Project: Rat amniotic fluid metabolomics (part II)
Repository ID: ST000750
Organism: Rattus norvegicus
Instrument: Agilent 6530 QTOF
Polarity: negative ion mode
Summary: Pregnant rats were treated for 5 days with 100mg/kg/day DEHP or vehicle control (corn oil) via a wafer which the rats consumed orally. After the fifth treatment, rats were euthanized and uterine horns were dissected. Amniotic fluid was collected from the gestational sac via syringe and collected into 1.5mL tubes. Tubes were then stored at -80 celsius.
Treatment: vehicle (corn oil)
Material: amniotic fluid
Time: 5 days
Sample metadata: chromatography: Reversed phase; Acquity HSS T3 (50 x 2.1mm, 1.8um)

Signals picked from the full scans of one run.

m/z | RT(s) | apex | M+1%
260.907 | 1424 | 9.0e2 | -
102.944 | 1425 | 2.8e3 | -
232.916 | 1425 | 1.5e3 | -
162.933 | 1425 | 1.3e3 | -
749.518 | 1426 | 1.3e3 | -
323.217 | 1426 | 8.8e2 | -
748.514 | 1427 | 2.7e3 | -
733.551 | 1428 | 1.6e3 | 52
363.326 | 1428 | 1.1e3 | -
102.933 | 1429 | 3.2e3 | -
763.558 | 1429 | 2.4e3 | 40
102.954 | 1429 | 2.8e3 | -
570.843 | 1430 | 1.0e3 | -
346.901 | 1431 | 9.7e2 | -
798.528 | 1431 | 2.3e3 | -
194.926 | 1432 | 1.2e3 | -
812.551 | 1433 | 2.1e3 | 55
774.530 | 1434 | 3.3e3 | 48
188.901 | 1434 | 9.0e2 | -
550.862 | 1434 | 1.1e3 | -
312.171 | 1434 | 8.9e2 | -
132.869 | 1435 | 3.5e3 | -
310.930 | 1435 | 2.4e3 | -
165.895 | 1435 | 1.4e3 | -
794.550 | 1435 | 9.6e2 | -
179.841 | 1436 | 9.6e2 | -
508.877 | 1437 | 1.2e3 | -
164.926 | 1437 | 3.8e3 | -
215.871 | 1437 | 1.3e3 | -
544.847 | 1438 | 8.8e2 | -
824.546 | 1438 | 3.5e3 | 52
209.834 | 1439 | 1.4e3 | -
233.860 | 1439 | 1.3e3 | -
271.835 | 1439 | 9.7e2 | -
134.864 | 1440 | 3.3e3 | -
169.834 | 1440 | 1.0e3 | -
153.869 | 1440 | 9.3e2 | -
570.466 | 1440 | 2.0e3 | -
381.263 | 1440 | 9.7e2 | -
760.546 | 1441 | 1.2e3 | 47
431.196 | 1441 | 1.0e3 | -
770.578 | 1441 | 1.0e3 | 66
580.496 | 1441 | 1.0e3 | -
868.516 | 1441 | 9.8e2 | -
231.931 | 1441 | 2.5e3 | -
820.568 | 1441 | 1.5e3 | 51
456.219 | 1441 | 1.4e3 | 42
140.901 | 1441 | 1.1e3 | -
895.497 | 1441 | 1.1e3 | 44
180.899 | 1441 | 1.0e3 | -
363.947 | 1441 | 9.5e2 | -
805.526 | 1442 | 3.8e3 | 59
159.948 | 1442 | 2.5e3 | -
148.932 | 1442 | 2.2e3 | -
248.964 | 1442 | 2.1e3 | -
873.509 | 1442 | 1.9e3 | -
712.640 | 1442 | 1.2e3 | 47
819.504 | 1442 | 1.0e3 | -
895.504 | 1442 | 1.0e3 | 46
886.550 | 1442 | 9.4e2 | -
187.940 | 1442 | 8.8e2 | -
192.928 | 1442 | 4.6e3 | -
833.516 | 1442 | 3.0e3 | 56
428.188 | 1442 | 2.5e3 | -
148.929 | 1442 | 2.4e3 | -
951.528 | 1442 | 2.3e3 | 45
867.500 | 1442 | 1.6e3 | -
935.482 | 1442 | 1.5e3 | 61
421.409 | 1442 | 1.0e3 | -
193.940 | 1442 | 9.8e2 | -
431.191 | 1442 | 9.7e2 | -
179.057 | 1442 | 9.1e2 | -
786.512 | 1442 | 9.1e2 | 51
746.580 | 1443 | 4.6e3 | -
403.165 | 1443 | 1.7e3 | -
215.957 | 1443 | 1.0e3 | -
153.869 | 1443 | 1.0e3 | -
384.164 | 1443 | 9.0e2 | -
874.558 | 1443 | 3.4e3 | -
362.945 | 1443 | 3.1e3 | -
182.900 | 1443 | 2.5e3 | -
832.523 | 1443 | 1.3e3 | -
126.882 | 1443 | 9.8e2 | -
138.895 | 1444 | 3.6e3 | -
489.213 | 1444 | 1.6e3 | -
489.216 | 1445 | 1.6e3 | -
812.544 | 1445 | 8.9e2 | 52
271.836 | 1445 | 9.9e2 | -
163.897 | 1446 | 3.2e3 | -
588.478 | 1446 | 1.3e3 | -
481.331 | 1446 | 3.4e3 | 39
880.490 | 1446 | 1.9e3 | 43
762.512 | 1446 | 1.5e3 | -
948.475 | 1446 | 1.5e3 | 54
142.925 | 1446 | 1.0e3 | -
740.503 | 1447 | 3.9e3 | 47
818.518 | 1447 | 3.8e3 | 60
130.878 | 1447 | 1.9e3 | -
886.518 | 1447 | 1.6e3 | 47
808.494 | 1447 | 1.1e3 | -
